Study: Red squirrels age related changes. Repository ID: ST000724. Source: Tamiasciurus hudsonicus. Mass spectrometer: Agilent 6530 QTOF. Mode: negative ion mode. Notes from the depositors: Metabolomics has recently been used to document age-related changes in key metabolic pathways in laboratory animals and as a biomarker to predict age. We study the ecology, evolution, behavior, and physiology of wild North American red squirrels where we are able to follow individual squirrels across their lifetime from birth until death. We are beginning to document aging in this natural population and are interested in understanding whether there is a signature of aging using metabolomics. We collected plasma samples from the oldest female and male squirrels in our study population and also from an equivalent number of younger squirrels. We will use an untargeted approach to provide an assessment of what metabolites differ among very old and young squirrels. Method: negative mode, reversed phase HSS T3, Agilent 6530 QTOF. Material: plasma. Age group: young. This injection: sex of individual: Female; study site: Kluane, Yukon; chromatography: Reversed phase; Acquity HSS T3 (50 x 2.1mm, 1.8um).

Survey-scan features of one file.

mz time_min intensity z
146.940 0.18 1.4e3 -
164.930 0.46 1.7e3 -
180.971 0.47 1.5e3 -
219.846 0.49 1.3e3 -
265.852 0.49 1.3e3 -
164.836 0.50 3.2e3 -
215.868 0.50 1.4e3 -
148.949 0.51 3.3e3 -
159.979 0.51 2.2e3 -
160.976 0.51 1.9e3 -
131.082 0.52 1.6e3 -
242.943 0.52 1.5e3 -
102.957 0.53 6.8e3 -
226.966 0.53 5.8e3 1
294.953 0.53 4.6e3 -
430.928 0.53 3.3e3 -
199.070 0.53 2.8e3 -
498.916 0.53 2.8e3 -
104.955 0.53 2.4e3 -
213.085 0.53 2.2e3 -
394.891 0.53 2.1e3 -
170.943 0.53 2.0e3 -
514.892 0.53 1.8e3 -
446.906 0.53 1.6e3 -
362.941 0.54 6.2e3 1
630.883 0.54 2.9e3 -
566.903 0.54 2.8e3 -
335.044 0.54 2.6e3 -
621.011 0.54 2.5e3 -
634.890 0.54 2.4e3 -
562.900 0.54 2.4e3 -
403.031 0.54 2.3e3 -
553.022 0.54 2.2e3 -
494.911 0.54 1.8e3 -
426.922 0.54 1.8e3 -
417.048 0.54 1.8e3 -
267.057 0.54 1.6e3 -
378.918 0.54 1.4e3 -
650.866 0.54 1.2e3 -
674.980 0.54 3.8e3 1
471.021 0.54 2.8e3 -
742.966 0.54 2.7e3 -
606.995 0.54 2.6e3 -
539.005 0.54 2.5e3 -
688.996 0.54 2.4e3 -
810.950 0.54 2.0e3 -
756.985 0.54 1.8e3 -
779.860 0.54 1.4e3 -
813.854 0.54 1.4e3 -
745.865 0.54 1.3e3 -
698.869 0.55 6.8e3 -
861.349 0.55 6.5e3 -
759.369 0.55 6.5e3 -
827.355 0.55 6.0e3 -
895.342 0.55 5.4e3 -
963.330 0.55 5.1e3 -
997.324 0.55 4.9e3 2
835.344 0.55 4.7e3 -
725.374 0.55 4.2e3 -
963.834 0.55 2.5e3 -
552.859 0.55 2.1e3 -
264.934 0.56 6.6e3 -
128.959 0.56 2.5e3 -
484.870 0.56 1.5e3 -
648.853 0.57 6.9e3 -
608.736 0.58 7.1e3 -
480.794 0.58 6.6e3 -
172.941 0.58 5.6e3 -
300.885 0.58 4.8e3 -
484.789 0.58 4.2e3 -
414.805 0.59 7.7e3 -
472.763 0.59 7.0e3 -
590.677 0.59 6.2e3 -
530.721 0.59 5.8e3 -
358.843 0.59 4.4e3 -
160.915 0.59 7.7e3 -
462.735 0.59 6.9e3 -
222.049 0.59 6.6e3 -
404.775 0.59 5.8e3 -
580.649 0.59 5.5e3 -
522.691 0.59 5.4e3 -
162.912 0.59 5.4e3 -
348.815 0.59 5.4e3 -
222.868 0.59 5.1e3 -
464.732 0.59 4.9e3 -
520.693 0.59 4.8e3 -
294.804 0.59 4.3e3 -
402.778 0.59 4.1e3 -
406.773 0.59 3.8e3 -
282.820 0.59 3.7e3 -
460.736 0.59 3.6e3 -
478.710 0.59 2.6e3 -
338.785 0.60 7.2e3 -
334.792 0.60 6.6e3 -
452.707 0.60 6.4e3 -
454.704 0.60 5.8e3 -
394.748 0.60 4.8e3 -
396.744 0.60 4.4e3 -
298.115 0.61 7.0e3 -
284.099 0.61 4.8e3 -
59.015 0.61 2.9e3 -
104.036 0.61 2.4e3 -
388.713 0.62 7.8e3 -
618.551 0.62 7.5e3 -
578.563 0.62 7.3e3 -
440.680 0.62 7.0e3 -
798.418 0.62 6.9e3 -
518.608 0.62 6.7e3 -
506.628 0.62 6.0e3 -
286.773 0.62 5.9e3 -
282.777 0.62 5.7e3 -
320.936 0.62 5.7e3 -
494.813 0.62 5.2e3 -
448.669 0.62 5.1e3 -
318.939 0.62 5.1e3 -
436.853 0.62 4.8e3 -
520.604 0.62 4.6e3 -
790.432 0.62 4.5e3 -
580.559 0.62 4.4e3 -
402.689 0.62 4.4e3 -
498.638 0.62 4.4e3 -
622.545 0.62 4.3e3 -
496.809 0.62 4.0e3 -
462.646 0.62 3.9e3 -
344.731 0.62 3.6e3 -
434.856 0.62 3.4e3 -
226.817 0.62 3.3e3 -
404.687 0.62 2.8e3 -
390.709 0.62 2.6e3 -
492.815 0.62 2.5e3 -
902.518 0.62 2.4e3 -
274.794 0.62 2.4e3 -
119.947 0.62 2.4e3 -
332.751 0.62 2.2e3 -
183.037 0.62 2.0e3 -
288.769 0.62 2.0e3 -
614.721 0.62 1.8e3 -
138.875 0.62 1.8e3 -
464.642 0.62 1.8e3 -
498.807 0.62 1.7e3 -
628.698 0.62 1.4e3 -
382.722 0.63 5.9e3 -
304.072 0.63 5.8e3 -
80.918 0.63 5.5e3 -
78.920 0.63 5.3e3 -
342.735 0.63 4.4e3 -
181.967 0.63 4.1e3 -
108.902 0.63 3.1e3 -
224.820 0.63 2.3e3 -
357.842 0.63 2.3e3 -
378.896 0.63 2.2e3 -
225.989 0.63 2.1e3 -
243.054 0.63 2.0e3 -
239.926 0.63 2.0e3 -
322.934 0.63 1.9e3 -
228.814 0.63 1.8e3 -
156.879 0.63 1.8e3 -
299.882 0.63 1.8e3 -
577.731 0.63 1.8e3 -
355.842 0.63 1.7e3 -
346.729 0.63 1.5e3 -
183.964 0.63 1.3e3 -
126.007 0.63 1.2e3 -
290.006 0.64 6.6e3 -
292.071 0.64 6.0e3 -
129.020 0.64 5.7e3 -
196.072 0.64 5.5e3 -
369.122 0.64 5.0e3 -
349.963 0.64 4.4e3 -
347.966 0.64 4.4e3 -
501.799 0.64 4.4e3 -
503.797 0.64 4.0e3 -
354.152 0.64 3.9e3 -
131.082 0.64 3.7e3 -
561.754 0.64 3.6e3 -
559.757 0.64 3.5e3 -
166.861 0.64 3.1e3 -
168.858 0.64 3.0e3 -
563.752 0.64 2.9e3 -
244.067 0.64 2.8e3 -
110.900 0.64 2.6e3 -
234.046 0.64 2.6e3 -
407.921 0.64 2.5e3 -
443.843 0.64 2.5e3 -
148.014 0.64 2.1e3 -
294.069 0.64 1.9e3 -
103.004 0.64 1.9e3 -
499.802 0.64 1.9e3 -
409.986 0.64 1.9e3 -
110.039 0.64 1.9e3 -
148.059 0.64 1.6e3 -
519.772 0.64 1.5e3 -
352.027 0.64 1.4e3 -
232.049 0.64 7.6e3 -
327.923 0.64 2.5e3 -
241.031 0.64 2.1e3 -
371.949 0.64 1.7e3 -
269.967 0.64 1.5e3 -
272.955 0.65 5.2e3 -
317.108 0.65 4.3e3 -
341.911 0.65 3.2e3 -
162.077 0.65 3.2e3 -
274.954 0.65 3.1e3 -
189.037 0.65 2.6e3 -
339.914 0.65 2.3e3 -
343.904 0.65 2.1e3 -
252.948 0.65 2.1e3 -
457.828 0.65 1.6e3 -
126.905 0.65 1.5e3 -
88.041 0.66 4.1e3 -
281.957 0.66 4.1e3 -
283.952 0.66 4.0e3 -
303.938 0.66 2.9e3 -
245.046 0.66 2.3e3 -
75.010 0.66 2.2e3 -
203.061 0.66 1.7e3 -
189.087 0.67 6.6e3 -
356.119 0.67 3.7e3 -
164.836 0.67 3.4e3 -
247.047 0.67 2.4e3 -
117.020 0.67 2.0e3 -
521.875 0.67 1.4e3 -
186.029 0.67 1.2e3 -
269.056 0.68 6.0e3 -
115.004 0.68 5.9e3 -
288.037 0.68 5.7e3 -
403.956 0.68 5.7e3 -
296.085 0.68 5.6e3 -
152.989 0.68 5.3e3 -
308.098 0.68 5.3e3 1
161.009 0.68 5.2e3 -
401.958 0.68 5.2e3 -
493.003 0.68 4.5e3 -
132.031 0.68 4.4e3 -
201.040 0.68 4.3e3 -
177.040 0.68 4.2e3 -
159.076 0.68 3.6e3 -
371.119 0.68 3.4e3 -
404.006 0.68 3.3e3 -
477.144 0.68 3.3e3 -
287.040 0.68 2.6e3 -
162.977 0.68 2.5e3 -
300.034 0.68 2.4e3 -
552.957 0.68 2.4e3 -
278.056 0.68 2.3e3 -
519.874 0.68 2.3e3 -
459.917 0.68 2.2e3 -
289.060 0.68 2.2e3 -
155.011 0.68 2.1e3 -
420.128 0.68 2.1e3 -
231.050 0.68 2.1e3 -
447.065 0.68 2.0e3 -
302.021 0.68 1.9e3 -
332.067 0.68 1.9e3 -
316.091 0.68 1.8e3 -
550.960 0.68 1.7e3 -
412.001 0.68 1.7e3 -
324.017 0.68 1.7e3 -
173.009 0.68 1.7e3 -
301.033 0.68 1.5e3 -
203.099 0.68 1.2e3 -
99.009 0.68 1.2e3 -
346.053 0.69 6.1e3 -
226.970 0.69 5.6e3 -
214.065 0.69 5.2e3 -
131.044 0.69 4.5e3 -
494.999 0.69 4.4e3 -
169.011 0.69 4.1e3 -
190.973 0.69 4.0e3 -
539.139 0.69 3.8e3 1
324.092 0.69 3.5e3 -
326.107 0.69 3.3e3 -
285.083 0.69 3.3e3 -
461.919 0.69 3.0e3 -
237.063 0.69 2.2e3 -
273.074 0.69 2.0e3 -
550.966 0.69 1.7e3 -
597.100 0.69 1.7e3 -
632.203 0.69 1.6e3 -
356.041 0.69 1.5e3 -
130.999 0.69 1.4e3 -
387.111 0.69 1.4e3 -
554.959 0.69 1.4e3 -
386.031 0.69 1.3e3 -
404.104 0.69 1.3e3 -
110.974 0.69 1.2e3 -
270.074 0.69 1.2e3 -
136.991 0.69 1.2e3 -
160.062 0.69 5.6e3 -
137.035 0.69 5.6e3 -
163.058 0.69 4.0e3 -
126.019 0.69 3.8e3 -
283.065 0.69 2.6e3 -
193.816 0.69 2.6e3 -
84.010 0.69 2.4e3 -
349.084 0.69 1.6e3 -
127.040 0.70 2.1e3 -
205.067 0.70 1.7e3 -
198.808 0.70 1.6e3 -
270.910 0.70 1.2e3 -
182.056 0.70 1.2e3 -
140.995 0.71 5.5e3 -
116.070 0.71 4.7e3 -
116.033 0.71 4.7e3 -
146.964 0.71 4.1e3 -
142.995 0.71 2.1e3 -
314.075 0.71 2.1e3 -
122.985 0.71 1.4e3 -
306.058 0.72 4.4e3 -
115.998 0.72 4.3e3 -
282.916 0.72 4.0e3 -
202.926 0.72 3.6e3 -
284.914 0.72 2.7e3 -
260.885 0.72 2.6e3 -
310.101 0.72 2.5e3 -
982.990 0.72 2.4e3 -
262.884 0.72 2.1e3 -
342.873 0.72 1.7e3 -
320.845 0.72 1.4e3 -
398.833 0.72 1.2e3 -
174.040 0.73 4.5e3 -
158.045 0.73 4.1e3 -
340.874 0.73 2.6e3 -
204.923 0.73 2.6e3 -
197.016 0.73 1.5e3 -
232.985 0.74 3.0e3 -
234.976 0.74 1.4e3 -
312.924 0.74 1.4e3 -
248.978 0.75 5.8e3 -
328.918 0.75 2.0e3 -
165.039 0.75 1.2e3 -
270.957 0.76 3.4e3 -
176.993 0.76 1.8e3 -
330.914 0.76 1.5e3 -
236.855 0.77 1.3e3 -
292.818 0.77 1.2e3 -
260.022 0.78 2.1e3 -
234.859 0.79 1.8e3 -
289.065 0.79 1.3e3 -
176.899 0.79 1.2e3 -
102.956 0.79 3.0e3 -
193.000 0.79 2.2e3 -
154.918 0.80 3.9e3 -
164.947 0.80 3.8e3 -
147.029 0.80 3.3e3 -
166.018 0.80 1.6e3 -
156.914 0.80 1.6e3 -
206.001 0.80 1.5e3 -
148.044 0.81 3.7e3 -
207.836 0.81 3.1e3 -
205.839 0.81 2.7e3 -
212.953 0.81 1.5e3 -
148.042 0.82 3.9e3 -
154.997 0.82 2.9e3 -
171.007 0.82 2.5e3 -
184.055 0.82 1.2e3 -
215.885 0.84 4.9e3 -
255.822 0.84 1.9e3 -
140.994 0.84 1.7e3 -
216.905 0.84 1.2e3 -
213.888 0.84 7.0e3 -
199.022 0.84 5.7e3 -
254.981 0.84 4.3e3 -
204.943 0.84 3.2e3 -
288.920 0.84 2.2e3 -
257.819 0.84 1.8e3 -
199.024 0.85 4.0e3 -
260.995 0.85 3.4e3 -
146.047 0.86 7.5e3 -
134.011 0.86 3.9e3 -
320.989 0.86 2.8e3 -
326.985 0.86 2.4e3 -
115.999 0.86 1.8e3 -
173.008 0.87 5.1e3 -
269.025 0.87 3.1e3 -
371.010 0.87 3.0e3 -
162.957 0.87 1.6e3 -
134.865 0.87 1.3e3 -
221.013 0.88 2.2e3 -
425.066 0.88 2.2e3 -
381.038 0.88 1.9e3 -
216.039 0.88 1.8e3 -
273.074 0.88 1.7e3 -
342.971 0.88 1.6e3 -
247.047 0.88 1.3e3 -
131.045 0.89 5.7e3 1
231.965 0.89 3.7e3 -
221.076 0.89 1.7e3 -
180.059 0.89 4.5e3 -
444.997 0.90 3.6e3 -
243.963 0.90 1.5e3 -
68.996 0.90 1.4e3 -
101.025 0.91 4.3e3 -
116.035 0.91 4.0e3 1
224.967 0.91 1.5e3 -
308.097 0.92 6.3e3 1
164.012 0.92 5.4e3 -
257.028 0.92 3.8e3 -
352.063 0.92 3.7e3 -
290.876 0.92 3.5e3 -
